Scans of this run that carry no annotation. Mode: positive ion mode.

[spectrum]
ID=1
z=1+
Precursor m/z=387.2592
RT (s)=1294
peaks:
387.258 40.9%
357.211 4.7%
244.090 6.5%
226.214 5.3%
148.034 100.0%
132.003 21.1%
116.991 6.5%
89.968 4.6%
62.982 10.0%

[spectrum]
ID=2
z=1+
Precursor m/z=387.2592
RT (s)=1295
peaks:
387.259 59.7%
357.211 8.2%
148.034 100.0%
132.004 38.7%
116.992 18.8%
91.014 12.4%
90.978 5.9%
62.982 16.2%
45.979 9.0%

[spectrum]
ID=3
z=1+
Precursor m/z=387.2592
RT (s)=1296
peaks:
387.257 45.8%
357.211 4.3%
347.254 4.6%
343.259 6.6%
148.034 100.0%
146.017 5.4%
132.003 34.1%
128.954 4.2%
117.998 4.7%
116.992 7.2%
76.997 6.1%
62.982 19.1%

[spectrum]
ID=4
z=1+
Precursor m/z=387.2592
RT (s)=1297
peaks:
387.259 45.6%
262.215 4.6%
234.927 4.7%
205.090 4.6%
148.034 100.0%
132.002 26.0%
116.991 7.5%
90.976 4.6%
62.981 22.1%

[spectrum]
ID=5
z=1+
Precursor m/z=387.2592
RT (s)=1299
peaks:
387.258 59.0%
357.210 11.9%
305.254 4.1%
205.089 5.8%
148.035 100.0%
132.003 7.5%
128.952 7.5%
128.938 4.3%
119.008 4.2%
116.992 6.1%
62.982 11.4%
45.979 5.9%

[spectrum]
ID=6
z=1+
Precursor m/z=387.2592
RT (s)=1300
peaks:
387.258 47.9%
357.211 4.4%
342.202 4.3%
305.253 5.4%
248.197 5.5%
160.033 6.0%
148.034 100.0%
135.043 8.2%
116.992 7.7%
90.979 8.9%
89.969 5.8%
62.982 28.7%

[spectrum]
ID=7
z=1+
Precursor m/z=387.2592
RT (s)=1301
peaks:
387.256 69.1%
357.206 4.6%
324.193 5.5%
305.256 5.5%
270.176 4.0%
246.910 4.0%
174.048 7.3%
168.984 5.4%
166.083 5.2%
148.034 100.0%
132.003 7.5%
116.992 13.7%
91.013 6.7%
89.967 5.4%
62.981 20.2%

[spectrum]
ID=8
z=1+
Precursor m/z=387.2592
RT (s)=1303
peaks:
387.258 42.3%
357.206 8.1%
344.218 4.1%
284.196 5.6%
148.035 100.0%
132.003 27.7%
116.991 6.1%
91.013 5.2%
89.969 10.3%
62.981 28.9%
45.979 7.4%

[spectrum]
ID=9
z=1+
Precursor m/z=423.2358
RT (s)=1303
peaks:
405.219 5.4%
387.244 15.6%
365.274 29.8%
307.271 100.0%
288.969 8.0%
263.013 4.0%
262.218 46.6%
240.230 66.6%
197.886 9.3%
192.988 24.8%
164.920 5.1%
144.930 6.2%
128.954 16.9%
126.053 58.3%
96.088 10.7%
91.013 19.8%
76.997 8.8%

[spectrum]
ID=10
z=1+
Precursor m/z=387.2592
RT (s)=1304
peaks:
387.261 40.4%
357.209 7.7%
329.251 4.9%
296.900 5.3%
271.114 6.4%
194.086 4.9%
166.084 10.4%
155.030 4.3%
148.034 100.0%
147.028 4.2%
132.005 22.3%
76.997 9.5%

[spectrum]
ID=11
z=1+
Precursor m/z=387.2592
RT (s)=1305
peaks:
387.258 60.8%
357.221 5.2%
342.195 4.8%
284.193 4.0%
148.034 100.0%
132.003 19.0%
116.990 5.9%
62.983 15.0%

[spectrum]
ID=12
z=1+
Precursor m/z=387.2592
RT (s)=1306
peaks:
387.259 48.9%
357.208 7.5%
284.188 4.5%
210.990 8.8%
148.034 100.0%
132.003 7.3%
116.991 14.4%
91.014 6.6%
89.059 7.0%
62.982 21.7%

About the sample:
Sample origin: Euphorbia amygdaloides ssp semiperfoliata
Preparation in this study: Plant extract and fractions analysed by supercritical fluid chromatography (CO2 with ethanol) on an Agilent 6540 QTOF.
Method: SFC-QTOF MS/MS, Agilent 6540, CO2 with ethanol
Project: SFC-MS/MS of extract and fractions from Euphorbia amygdaloides ssp semiperfoliata (Euphorbiaceae, plant)
Tags: Euphorbia, Diterpene, SFC, QTOF, Supercritical fluid chromatography
Accession: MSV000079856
